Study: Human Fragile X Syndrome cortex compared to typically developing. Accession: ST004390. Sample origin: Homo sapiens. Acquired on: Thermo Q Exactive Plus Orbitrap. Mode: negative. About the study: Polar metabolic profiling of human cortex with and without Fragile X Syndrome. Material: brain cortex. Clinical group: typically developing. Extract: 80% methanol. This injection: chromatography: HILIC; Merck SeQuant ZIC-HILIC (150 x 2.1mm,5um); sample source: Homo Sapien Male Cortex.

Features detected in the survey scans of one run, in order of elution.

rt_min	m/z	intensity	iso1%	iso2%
10.00	163.024	7.2e4	-	-
10.00	133.030	6.7e4	-	-
10.00	312.891	6.2e4	-	-
10.00	380.087	6.0e4	-	-
10.00	171.040	5.9e4	-	-
10.00	110.999	5.7e4	-	-
10.00	314.966	5.7e4	-	-
10.00	404.131	5.4e4	-	-
10.00	145.086	5.1e4	-	-
10.00	133.032	4.6e4	-	-
10.00	535.038	1.3e5	20	-
10.00	367.010	8.3e4	-	-
10.00	337.078	7.0e4	-	-
10.00	661.074	5.5e4	-	-
10.00	337.023	5.5e4	-	-
10.00	256.917	4.4e4	-	-
10.00	449.153	4.4e4	-	-
10.02	99.007	2.7e5	-	-
10.02	273.038	9.1e4	-	-
10.02	562.142	6.1e4	-	-
10.02	417.021	5.5e4	-	-
10.02	453.076	5.3e4	-	-
10.03	322.067	3.6e5	21	-
10.03	378.956	5.6e4	-	-
10.03	477.083	5.4e4	-	-
10.03	472.072	5.0e4	-	-
10.05	300.979	4.6e5	-	-
10.05	141.018	3.8e5	-	-
10.05	201.037	3.7e5	-	-
10.05	299.015	3.1e5	10	-
10.05	219.036	2.7e5	-	-
10.05	159.029	2.3e5	-	-
10.05	297.153	1.8e5	-	-
10.05	362.996	1.7e5	-	-
10.05	185.056	1.6e5	-	-
10.05	555.155	1.6e5	20	-
10.05	176.943	1.4e5	-	-
10.05	177.040	1.3e5	-	-
10.05	97.028	1.3e5	-	-
10.05	329.021	1.2e5	-	-
10.05	235.013	1.0e5	-	-
10.05	279.567	9.0e4	-	-
10.05	397.080	8.5e4	-	-
10.05	333.105	8.2e4	-	-
10.05	143.034	8.2e4	-	-
10.05	473.067	8.0e4	-	-
10.05	294.029	7.2e4	-	-
10.05	124.006	6.1e4	-	-
10.05	250.039	5.3e4	-	-
10.05	380.133	4.8e4	-	-
10.05	581.210	4.7e4	-	-
10.05	299.003	4.7e4	-	-
10.05	396.979	4.5e4	-	-
10.05	378.073	4.3e4	-	-
10.05	284.023	3.0e5	-	-
10.05	445.083	1.3e5	20	-
10.05	593.124	1.2e5	24	-
10.05	381.085	1.0e5	-	-
10.07	121.028	3.2e5	-	-
10.07	283.030	2.6e5	-	-
10.07	252.924	2.6e5	-	-
10.07	225.061	2.1e5	-	-
10.07	195.050	2.0e5	-	-
10.07	159.077	1.3e5	-	-
10.07	129.038	1.1e5	-	-
10.07	176.950	9.5e4	-	-
10.07	259.141	8.0e4	-	-
10.07	383.100	6.1e4	-	-
10.07	204.938	5.4e4	-	-
10.07	330.050	5.2e4	-	-
10.07	294.015	4.8e4	-	-
10.07	318.103	2.1e5	20	-
10.07	332.110	1.9e5	14	-
10.07	318.989	1.1e5	-	-
10.07	668.148	5.4e4	-	-
10.07	361.125	4.8e4	-	-
10.07	357.071	4.6e4	-	-
10.09	226.996	2.5e5	-	-
10.09	175.946	1.6e5	-	-
10.09	205.052	1.2e5	-	-
10.09	236.988	1.2e5	-	-
10.09	159.065	1.2e5	-	-
10.09	80.964	1.1e5	-	-
10.09	554.158	7.7e4	-	-
10.09	179.133	7.5e4	-	-
10.09	403.147	7.3e4	-	-
10.09	421.104	7.1e4	-	-
10.09	112.039	6.3e4	-	-
10.09	444.090	6.0e4	-	-
10.09	114.018	5.3e4	-	-
10.09	276.084	5.1e4	-	-
10.09	273.004	4.8e4	-	-
10.10	547.169	1.3e5	-	-
10.10	292.097	9.6e4	-	-
10.10	360.011	5.3e4	-	-
10.12	109.040	3.7e5	-	-
10.12	145.051	3.2e5	-	-
10.12	132.056	3.1e5	-	-
10.12	154.061	2.8e5	-	-
10.12	91.029	2.1e5	-	-
10.12	145.061	2.0e5	-	-
10.12	74.023	1.7e5	-	-
10.12	120.056	1.6e5	-	-
10.12	157.051	1.5e5	-	-
10.12	163.061	1.5e5	-	-
10.12	134.035	1.5e5	-	-
10.12	360.123	1.4e5	-	-
10.12	406.183	1.1e5	20	-
10.12	179.067	1.0e5	-	-
10.12	221.012	9.3e4	-	-
10.12	320.047	8.9e4	-	-
10.12	126.030	8.6e4	-	-
10.12	179.080	8.6e4	-	-
10.12	108.019	8.2e4	-	-
10.12	429.163	7.4e4	-	-
10.12	303.137	7.4e4	-	-
10.12	439.085	7.0e4	-	-
10.12	500.093	7.0e4	-	-
10.12	83.012	5.9e4	-	-
10.12	216.051	5.0e4	-	-
10.12	221.033	4.8e4	-	-
10.12	401.073	4.1e4	-	-
10.12	349.054	1.1e5	-	-
10.12	398.132	4.9e4	-	-
10.12	390.116	4.7e4	-	-
10.12	235.913	4.5e4	-	-
10.12	491.133	4.3e4	-	-
10.12	485.097	4.2e4	-	-
10.14	361.007	1.9e5	-	-
10.14	121.040	1.6e5	-	-
10.14	215.032	1.1e5	-	-
10.14	203.103	1.0e5	-	-
10.14	289.116	8.4e4	-	-
10.14	482.103	8.0e4	-	-
10.14	282.021	7.4e4	-	-
10.14	234.062	4.7e4	-	-
10.14	373.035	1.5e5	-	-
10.14	302.010	1.1e5	-	-
10.14	665.215	7.8e4	-	-
10.14	282.034	6.7e4	-	-
10.14	528.181	5.2e4	-	-
10.16	114.055	2.6e5	-	-
10.16	75.007	1.7e5	-	-
10.16	403.065	1.1e5	-	-
10.16	75.771	8.0e4	-	-
10.16	389.132	7.0e4	-	-
10.17	350.103	4.7e4	-	-
10.17	623.134	4.4e4	-	-
10.19	306.113	2.7e5	14	-
10.19	394.068	2.6e5	-	-
10.19	226.035	2.4e5	13	-
10.19	303.069	1.9e5	-	-
10.19	285.060	1.2e5	-	-
10.19	182.045	9.0e4	-	-
10.19	323.079	8.1e4	-	-
10.19	536.069	8.1e4	-	-
10.19	306.091	7.9e4	-	-
10.19	341.109	6.9e4	-	-
10.19	104.034	6.1e4	-	-
10.19	71.268	4.8e4	-	-
10.19	120.011	4.3e4	-	-
10.19	137.060	4.2e4	-	-
10.19	303.102	2.1e5	-	-
10.19	241.083	1.4e5	-	-
10.19	576.091	1.1e5	-	-
10.19	393.081	6.8e4	-	-
10.21	261.008	2.2e5	11	-
10.21	155.045	1.1e5	-	-
10.21	272.089	5.9e4	-	-
10.21	220.146	4.9e4	-	-
10.22	262.963	9.2e4	-	-
10.22	630.279	4.6e4	-	-
10.23	425.007	8.4e4	-	-
10.23	428.079	4.7e4	-	-
10.23	105.018	4.7e4	-	-
10.24	303.137	4.5e4	-	-
10.26	402.064	4.6e5	-	-
10.26	244.046	4.4e4	-	-
10.26	461.027	2.2e5	15	-
10.26	304.062	9.2e4	-	-
10.28	426.085	4.6e5	-	-
10.28	230.997	7.1e4	-	-
10.28	112.039	4.8e4	-	-
10.29	286.070	9.4e4	-	-
10.29	345.040	5.8e4	-	-
10.31	130.032	2.1e5	-	-
10.31	122.035	1.0e5	-	-
10.31	163.061	8.1e4	-	-
10.31	105.045	7.1e4	-	-
10.31	118.040	7.0e4	-	-
10.31	187.061	4.5e4	-	-
10.33	427.075	2.5e5	-	-
10.33	109.039	2.1e5	-	-
10.33	608.178	1.6e5	29	-
10.33	91.029	8.8e4	-	-
10.33	523.058	8.3e4	-	-
10.33	423.042	8.1e4	-	-
10.33	136.051	7.7e4	-	-
10.33	133.051	5.2e4	-	-
10.33	95.024	4.3e4	-	-
10.33	615.260	1.5e5	-	-
10.33	565.098	4.1e4	-	-
10.35	151.037	2.2e5	-	-
10.35	83.024	1.4e5	-	-
10.35	74.992	1.1e5	-	-
10.35	241.059	8.0e4	-	-
10.35	565.119	7.7e4	-	-
10.35	89.020	6.5e4	-	-
10.35	481.001	6.4e4	-	-
10.35	601.244	6.4e4	32	-
10.35	110.035	5.0e4	-	-
10.35	81.044	4.2e4	-	-
10.36	629.276	1.5e5	-	-
10.36	447.063	8.9e4	22	-
10.38	325.065	1.5e5	-	-
10.38	82.028	1.2e5	-	-
10.38	200.056	7.1e4	-	-
10.38	569.239	6.9e4	-	-
10.38	643.291	6.3e4	-	-
10.38	82.040	4.8e4	-	-
10.38	114.018	4.2e4	-	-
10.38	286.070	6.5e4	-	-
10.40	564.117	3.1e5	-	-
10.40	143.107	2.2e5	-	-
10.40	685.111	7.7e4	34	19
10.40	80.964	7.2e4	-	-
10.40	78.965	4.6e4	-	-
10.41	546.106	7.9e4	-	-
10.41	616.263	5.4e4	-	-
10.43	108.037	4.8e4	-	-
10.43	189.131	4.3e4	-	-
10.43	332.021	4.5e4	-	-
10.45	545.103	3.7e5	-	-
10.47	143.107	2.5e5	-	-
10.47	375.116	1.6e5	16	-
10.47	393.109	5.8e4	-	-
10.47	593.159	5.2e4	-	-
10.50	83.024	1.0e5	-	-
10.50	89.020	7.4e4	-	-
10.50	148.051	4.6e4	-	-
10.52	121.028	3.1e5	-	-
10.52	475.061	7.8e4	-	-
10.55	372.141	5.7e4	-	-
10.55	207.039	4.8e4	-	-
10.55	471.066	1.2e5	20	-
10.55	260.078	1.2e5	15	-
10.57	209.030	2.8e5	-	-
10.57	201.135	1.8e5	-	-
10.57	445.015	1.7e5	-	-
10.57	501.042	1.5e5	16	-
10.57	476.959	7.4e4	-	-
10.57	242.067	6.8e4	-	-
10.57	387.045	5.3e4	-	-
10.60	549.098	2.1e5	-	-
10.62	87.007	1.6e5	-	-
10.62	80.963	6.8e4	-	-
10.62	457.050	6.3e4	-	-
10.62	318.989	1.7e5	-	-
10.62	416.966	1.2e5	-	-
10.62	639.013	5.7e4	-	-
10.62	550.102	4.6e4	23	-
10.64	378.981	1.7e5	-	-
10.64	107.035	1.4e5	-	-
10.64	398.956	1.3e5	-	-
10.64	414.977	1.3e5	-	-
10.67	149.008	8.4e4	-	-
10.67	579.019	8.1e4	23	-
10.67	541.036	8.0e4	19	-
10.67	561.009	5.5e4	19	23
10.67	338.067	5.1e4	-	-
10.67	121.051	4.2e4	-	-
10.67	281.004	2.0e5	9	-
10.69	261.027	2.6e5	10	5
10.69	187.024	1.6e5	-	-
10.69	118.997	4.6e4	-	-
10.70	259.037	8.7e4	-	-
10.70	338.003	4.8e4	-	-
10.72	427.005	1.5e5	9	-
10.72	362.121	6.3e4	-	-
10.72	280.993	4.8e4	-	-
10.72	521.103	1.6e5	20	-
10.72	353.005	9.9e4	-	-
10.74	165.040	2.6e5	-	-
10.74	313.004	6.2e4	-	-
10.74	156.935	5.4e4	-	-
10.74	202.942	5.3e4	-	-
10.75	318.094	1.4e5	14	-
10.75	322.930	9.5e4	-	-
10.77	143.034	1.2e5	-	-
10.77	535.119	7.2e4	-	-
10.77	94.992	5.8e4	-	-
10.77	226.941	1.5e5	-	-
10.79	133.013	4.4e5	-	-
10.79	244.952	1.8e5	-	-
10.79	99.044	5.8e4	-	-
10.79	118.950	5.5e4	-	-
10.79	148.963	5.2e4	-	-
10.79	507.087	4.4e4	-	-
10.81	96.959	2.8e5	-	-
10.81	111.008	2.3e5	-	-
10.81	305.069	1.8e5	27	-
10.81	74.992	1.3e5	-	-
10.81	168.980	1.1e5	-	-
10.81	218.012	7.0e4	-	-
10.81	312.891	5.5e4	-	-
10.82	429.055	4.8e4	-	-
10.84	83.024	1.4e5	-	-
10.84	228.051	9.9e4	-	-
10.84	92.024	8.8e4	-	-
10.84	633.128	5.4e4	35	-
10.86	246.062	1.5e5	-	-
10.86	348.105	1.5e5	16	-
10.86	154.946	1.0e5	-	-
10.86	252.924	6.1e4	-	-
10.86	199.072	4.7e4	-	-
10.86	199.969	4.6e4	-	-
10.87	230.997	2.3e5	9	9
10.87	588.075	1.9e5	19	-
10.89	121.028	2.8e5	-	-
10.89	257.078	5.5e4	-	-
10.89	302.065	5.3e4	-	-
10.89	359.050	5.0e4	-	-
10.89	176.941	4.3e4	-	-
10.89	297.070	4.2e4	-	-
10.89	244.065	1.5e5	22	-
10.89	381.032	4.2e4	-	-
10.91	107.035	3.2e5	6	-
10.91	113.034	2.7e5	-	-
10.91	259.013	2.6e5	8	-
10.91	148.051	1.1e5	-	-
10.91	120.056	9.5e4	-	-
10.91	157.051	9.1e4	-	-
10.91	91.029	8.9e4	-	-
10.91	118.040	8.5e4	-	-
10.91	105.045	8.2e4	-	-
10.91	134.035	7.9e4	-	-
10.91	121.051	7.8e4	-	-
10.91	175.062	6.8e4	-	-
10.91	82.040	5.0e4	-	-
10.91	123.055	4.9e4	-	-
10.94	132.056	1.9e5	-	-
10.94	219.051	6.7e4	-	-
10.94	185.056	5.6e4	-	-
10.94	278.034	4.8e4	-	-
10.94	110.035	4.7e4	-	-
10.94	334.090	4.4e4	-	-
10.96	275.018	4.0e5	-	-
10.96	88.987	2.0e5	-	-
10.96	288.950	7.0e4	-	-
10.96	89.020	5.6e4	-	-
10.96	293.045	2.8e5	13	6
10.98	355.088	6.2e4	21	-
10.98	373.056	5.5e4	10	-
10.98	210.972	5.2e4	-	-
11.01	359.040	2.4e5	10	5
11.01	109.039	2.3e5	-	-
11.01	87.007	2.0e5	-	-
11.01	269.039	6.4e4	-	-
11.01	270.926	5.1e4	-	-
11.03	121.028	2.9e5	-	-
11.03	345.025	1.7e5	12	-
11.03	85.028	1.4e5	-	-
11.03	404.044	5.2e4	-	-
11.03	330.892	4.9e4	-	-
11.04	348.903	7.9e4	-	-
11.04	401.051	4.2e4	-	-
11.06	252.915	1.8e5	-	-
11.08	372.971	1.7e5	-	-
11.08	194.936	1.4e5	-	-
11.08	356.990	7.7e4	-	-
11.08	372.985	5.5e4	-	-
11.08	92.024	5.1e4	-	-
11.11	129.018	2.4e5	-	-
11.11	191.026	6.5e4	-	-
11.11	204.998	5.4e4	-	-
11.11	107.024	4.3e4	-	-
11.11	133.051	4.3e4	-	-
11.11	336.868	4.3e4	-	-
11.13	87.007	2.3e5	-	-
11.13	74.992	1.5e5	-	-
11.13	188.056	5.2e4	-	-
11.13	539.985	4.5e4	13	-
11.15	196.923	2.8e5	-	-
11.15	626.190	7.3e4	-	-
11.15	196.931	5.6e4	-	-
11.15	371.975	4.8e4	-	-
11.15	282.953	4.3e4	-	-
11.15	94.992	4.2e4	-	-
11.18	97.958	1.6e5	-	-
11.18	293.997	8.3e4	-	-
11.18	175.936	5.2e4	-	-
11.18	314.874	4.7e4	28	-
11.20	173.008	4.6e5	5	-
11.20	79.956	4.1e5	-	-
11.20	294.993	3.3e5	-	-
11.20	625.187	2.8e5	-	-
11.20	118.941	2.6e5	-	-
11.20	143.107	2.5e5	13	-
11.20	85.028	1.8e5	-	-
11.20	136.939	1.2e5	-	-
